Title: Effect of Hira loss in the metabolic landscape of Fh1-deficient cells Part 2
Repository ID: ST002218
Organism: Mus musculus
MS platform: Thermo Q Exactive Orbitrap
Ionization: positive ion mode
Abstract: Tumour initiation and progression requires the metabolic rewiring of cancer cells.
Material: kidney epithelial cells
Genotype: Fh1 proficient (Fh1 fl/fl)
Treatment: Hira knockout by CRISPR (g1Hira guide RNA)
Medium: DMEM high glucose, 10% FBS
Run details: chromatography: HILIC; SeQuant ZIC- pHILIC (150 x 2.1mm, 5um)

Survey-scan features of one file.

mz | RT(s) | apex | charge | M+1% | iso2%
503.320 | 81 | 6.5e5 | - | - | -
814.688 | 81 | 5.7e5 | - | - | -
205.086 | 81 | 5.2e5 | - | - | -
776.609 | 81 | 4.3e5 | - | - | -
394.353 | 81 | 4.1e5 | - | - | -
650.440 | 81 | 4.0e5 | - | - | -
363.311 | 81 | 3.9e5 | - | - | -
376.190 | 81 | 2.6e5 | - | - | -
417.358 | 83 | 9.5e5 | - | - | -
329.153 | 83 | 8.1e5 | - | - | -
496.305 | 83 | 8.1e5 | 2 | 68 | -
399.247 | 83 | 6.8e5 | - | - | -
443.273 | 83 | 6.1e5 | - | - | -
421.260 | 83 | 5.8e5 | - | - | -
277.180 | 83 | 5.5e5 | - | - | -
413.254 | 83 | 5.4e5 | - | - | -
227.201 | 83 | 5.0e5 | - | - | -
460.294 | 83 | 4.9e5 | - | - | -
419.373 | 83 | 4.4e5 | - | - | -
261.149 | 83 | 4.4e5 | - | - | -
370.296 | 83 | 4.3e5 | - | - | -
280.264 | 83 | 4.1e5 | - | - | -
695.426 | 83 | 4.1e5 | - | - | -
368.316 | 83 | 3.5e5 | - | - | -
432.369 | 83 | 3.4e5 | - | - | -
183.138 | 83 | 3.4e5 | - | - | -
446.275 | 83 | 3.3e5 | - | - | -
440.359 | 83 | 3.0e5 | - | - | -
310.223 | 83 | 3.0e5 | - | - | -
395.243 | 84 | 1.1e6 | 1 | 43 | -
518.318 | 84 | 1.1e6 | 2 | 64 | -
219.173 | 84 | 1.0e6 | - | - | -
98.984 | 84 | 9.6e5 | - | - | -
288.253 | 84 | 7.8e5 | - | - | -
500.322 | 84 | 7.1e5 | - | - | -
429.249 | 84 | 6.1e5 | - | - | -
546.356 | 84 | 5.4e5 | - | - | -
250.165 | 84 | 5.3e5 | - | - | -
343.169 | 84 | 5.1e5 | - | - | -
428.301 | 84 | 4.8e5 | - | - | -
249.185 | 84 | 4.6e5 | - | - | -
430.280 | 84 | 4.3e5 | - | - | -
293.196 | 84 | 4.2e5 | - | - | -
277.128 | 84 | 4.0e5 | - | - | -
440.282 | 84 | 3.6e5 | - | - | -
526.293 | 84 | 3.5e5 | - | - | -
821.648 | 84 | 3.1e5 | - | - | -
431.095 | 85 | 1.1e6 | 1 | 31 | -
272.186 | 85 | 1.1e6 | - | - | -
736.433 | 85 | 1.1e6 | 1 | 49 | -
183.078 | 85 | 1.0e6 | - | - | -
252.181 | 85 | 9.2e5 | - | - | -
309.227 | 85 | 6.8e5 | - | - | -
508.377 | 85 | 6.2e5 | - | - | -
377.233 | 85 | 5.7e5 | - | - | -
235.191 | 85 | 5.4e5 | - | - | -
438.298 | 85 | 5.3e5 | - | - | -
465.286 | 85 | 5.1e5 | - | - | -
480.309 | 85 | 5.1e5 | - | - | -
480.345 | 85 | 4.7e5 | - | - | -
118.065 | 85 | 4.6e5 | - | - | -
544.340 | 85 | 4.4e5 | - | - | -
550.387 | 85 | 3.4e5 | - | - | -
564.359 | 87 | 1.0e6 | 1 | 26 | -
608.386 | 87 | 9.3e5 | - | - | -
406.353 | 87 | 7.4e5 | - | - | -
652.411 | 87 | 5.9e5 | - | - | -
131.107 | 87 | 5.6e5 | - | - | -
452.278 | 87 | 5.3e5 | - | - | -
474.292 | 87 | 4.8e5 | - | - | -
466.330 | 87 | 4.3e5 | - | - | -
413.324 | 87 | 4.2e5 | - | - | -
541.334 | 87 | 3.5e5 | - | - | -
570.356 | 87 | 2.9e5 | - | - | -
696.437 | 87 | 2.7e5 | - | - | -
231.159 | 87 | 2.6e5 | - | - | -
224.186 | 88 | 1.2e6 | - | - | -
359.149 | 88 | 9.8e5 | - | - | -
419.240 | 88 | 8.9e5 | 1 | 26 | -
273.185 | 88 | 6.8e5 | - | - | -
399.358 | 88 | 5.6e5 | - | - | -
105.034 | 88 | 5.5e5 | - | - | -
167.107 | 88 | 5.1e5 | - | - | -
195.138 | 88 | 4.7e5 | - | - | -
225.149 | 88 | 4.6e5 | - | - | -
258.279 | 88 | 4.4e5 | - | - | -
502.293 | 88 | 4.3e5 | - | - | -
482.325 | 88 | 4.3e5 | - | - | -
468.308 | 89 | 8.8e5 | - | - | -
482.361 | 89 | 8.6e5 | 1 | 49 | -
315.174 | 89 | 8.2e5 | - | - | -
149.060 | 89 | 6.1e5 | - | - | -
153.091 | 89 | 5.0e5 | - | - | -
237.170 | 89 | 4.6e5 | - | - | -
217.107 | 89 | 4.1e5 | - | - | -
345.185 | 89 | 3.6e5 | - | - | -
107.085 | 89 | 2.5e5 | - | - | -
158.154 | 89 | 2.5e5 | - | - | -
332.186 | 89 | 2.1e5 | - | - | -
208.154 | 90 | 4.9e5 | - | - | -
